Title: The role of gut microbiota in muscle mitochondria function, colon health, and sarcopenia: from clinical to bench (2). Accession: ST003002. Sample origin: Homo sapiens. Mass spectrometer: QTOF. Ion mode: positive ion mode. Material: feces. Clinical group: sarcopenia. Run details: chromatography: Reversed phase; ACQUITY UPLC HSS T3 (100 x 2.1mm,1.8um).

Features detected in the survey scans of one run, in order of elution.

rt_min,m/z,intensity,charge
6.06,383.203,3.1e2,-
6.06,207.159,3.0e2,-
6.07,381.310,6.3e2,-
6.07,378.248,3.2e2,-
6.08,414.153,7.7e2,-
6.08,283.118,3.6e2,-
6.09,342.227,3.0e2,-
6.10,207.092,3.6e2,-
6.11,438.223,3.6e2,-
6.12,247.172,9.3e2,-
6.12,311.221,3.7e2,-
6.12,545.307,3.7e2,-
6.13,481.086,3.8e2,-
6.14,305.247,8.1e2,-
6.14,241.180,5.4e2,-
6.15,302.174,7.9e2,-
6.15,287.236,5.6e2,-
6.15,95.086,3.9e2,-
6.15,361.237,2.9e2,-
6.16,333.203,5.4e2,-
6.16,346.257,3.6e2,-
6.16,341.193,3.6e2,-
6.17,247.087,8.8e2,-
6.20,321.168,2.7e2,-
6.22,145.123,6.2e2,-
6.22,306.085,4.8e2,-
6.22,287.134,4.2e2,-
6.22,379.245,3.3e2,-
6.22,301.158,2.7e2,-
6.23,222.170,1.3e3,-
6.23,89.060,1.0e3,-
6.23,385.114,5.4e2,-
6.23,399.344,2.6e2,-
6.24,461.252,4.6e2,-
6.25,322.141,1.4e3,-
6.25,130.159,4.0e2,-
6.26,361.175,8.1e2,-
6.26,207.157,2.8e2,-
6.27,323.183,1.1e3,-
6.27,250.112,3.9e2,-
6.27,421.153,6.2e2,-
6.31,445.151,5.4e2,-
6.31,377.153,5.7e2,-
6.31,235.098,4.8e2,-
6.32,192.080,6.4e2,-
6.32,193.973,3.0e2,-
6.36,376.177,8.2e2,-
6.36,230.248,1.4e3,-
6.37,256.263,3.5e2,-
6.38,229.139,4.3e2,-
6.39,107.070,3.2e2,-
6.40,207.158,2.8e2,-
6.41,309.204,1.4e3,-
6.41,269.211,6.0e2,-
6.41,363.250,1.1e3,-
6.41,287.222,7.2e2,-
6.41,531.329,4.3e2,-
6.41,318.227,3.2e2,-
6.42,347.182,4.3e2,-
6.42,334.294,4.0e2,-
6.44,406.353,1.1e3,-
6.44,529.312,6.5e2,-
6.44,281.173,3.9e2,-
6.44,187.064,3.3e2,-
6.44,249.147,3.0e2,-
6.46,241.179,5.6e2,-
6.46,209.154,3.5e2,-
6.47,290.269,4.8e2,-
6.47,581.238,4.5e2,-
6.48,240.987,3.1e2,-
6.48,341.193,2.8e2,-
6.49,529.182,7.2e2,-
6.49,365.193,4.4e2,-
6.51,307.189,5.2e2,-
6.51,591.315,4.5e2,-
6.51,589.301,3.1e2,-
6.51,319.190,3.0e2,-
6.51,360.237,4.1e2,-
6.51,367.208,4.1e2,-
6.52,223.169,5.5e2,-
6.53,328.321,5.3e2,-
6.53,318.228,3.3e2,-
6.53,325.199,2.9e2,-
6.55,302.215,5.9e2,-
6.56,350.115,1.4e3,-
6.56,307.264,4.4e2,-
6.58,343.295,8.8e2,-
6.59,394.187,7.9e2,-
6.59,279.157,2.8e2,-
6.60,314.341,5.5e2,-
6.60,416.169,4.0e2,-
6.60,240.987,2.8e2,-
6.61,175.148,5.0e2,-
6.61,209.154,2.9e2,-
6.61,109.101,4.2e2,-
6.62,211.169,7.5e2,-
6.62,545.307,3.4e2,-
6.62,266.151,3.2e2,-
6.63,95.086,8.6e2,-
6.63,423.321,6.4e2,-
6.63,193.159,6.1e2,-
6.63,595.347,4.2e2,-
6.64,475.103,4.1e2,-
6.65,459.130,1.2e3,-
6.65,207.092,8.8e2,-
6.65,235.098,5.3e2,-
6.65,353.230,5.0e2,-
6.65,279.093,4.6e2,-
6.66,515.296,3.1e2,-
6.66,491.296,2.8e2,-
6.66,533.343,2.8e2,-
6.66,313.238,2.5e2,-
6.66,531.329,1.0e3,1
6.66,272.259,4.9e2,-
6.66,325.199,3.3e2,-
6.66,517.312,2.9e2,-
6.67,573.236,4.1e2,-
6.69,158.154,7.3e2,-
6.71,364.269,4.3e2,-
6.71,193.973,3.0e2,-
6.71,279.156,2.8e2,-
6.71,80.948,2.5e2,-
6.73,343.151,6.8e2,-
6.73,363.251,5.7e2,-
6.74,321.170,1.3e3,-
6.74,283.190,3.8e2,-
6.74,207.159,2.7e2,-
6.75,573.237,7.3e2,-
6.75,256.263,4.4e2,-
6.75,229.140,3.7e2,-
6.76,613.231,6.1e2,-
6.76,554.237,5.2e2,-
6.76,187.064,2.6e2,-
6.79,316.285,5.0e2,-
6.79,239.163,2.8e2,-
6.81,275.199,3.2e2,-
6.81,328.248,1.0e3,-
6.81,263.162,5.0e2,-
6.81,267.196,4.0e2,-
6.81,294.214,3.5e2,-
6.81,221.153,3.1e2,-
6.87,97.065,4.8e2,-
6.88,237.184,2.8e2,-
6.89,107.070,3.2e2,-
6.89,80.948,2.8e2,-
6.90,272.128,6.4e2,-
6.90,301.180,6.2e2,-
6.90,99.980,2.9e2,-
6.90,277.179,6.4e2,-
6.90,165.090,3.8e2,-
6.91,335.183,4.9e2,-
6.92,316.285,5.6e2,-
6.92,488.300,4.8e2,-
6.93,655.275,5.4e2,-
6.96,337.235,2.6e2,-
6.97,361.235,3.9e2,-
6.97,325.199,2.7e2,-
6.98,298.274,3.6e2,-
6.99,107.070,3.0e2,-
7.00,345.240,1.4e3,-
7.00,286.274,7.3e2,-
7.00,473.287,3.2e2,-
7.00,287.237,1.5e3,-
7.00,311.221,7.5e2,-
7.00,269.225,6.2e2,-
7.00,217.195,5.9e2,-
7.00,275.200,4.9e2,-
7.00,80.948,2.8e2,-
7.01,229.140,2.9e2,-
7.02,595.220,1.0e3,-
7.02,363.251,3.9e2,-
7.03,229.196,3.0e2,-
7.04,123.116,6.2e2,-
7.04,133.102,4.3e2,-
7.05,163.148,9.7e2,-
7.05,93.070,8.0e2,-
7.05,363.230,5.4e2,-
7.05,201.164,4.8e2,-
7.05,105.070,4.4e2,-
7.05,219.174,3.0e2,-
7.05,149.133,1.5e3,-
7.05,95.086,1.5e3,-
7.05,109.101,1.3e3,-
7.05,81.070,1.2e3,-
7.05,175.148,8.2e2,-
7.05,135.117,7.8e2,-
7.05,215.179,7.8e2,-
7.05,107.086,7.2e2,-
7.05,161.132,6.6e2,-
7.05,119.085,6.3e2,-
7.05,189.164,5.7e2,-
7.05,203.180,5.6e2,-
7.05,191.180,5.6e2,-
7.05,147.117,5.4e2,-
7.05,137.133,3.8e2,-
7.05,177.164,3.8e2,-
7.05,193.159,3.4e2,-
7.05,139.112,3.3e2,-
7.06,121.101,7.8e2,-
7.06,151.148,4.0e2,-
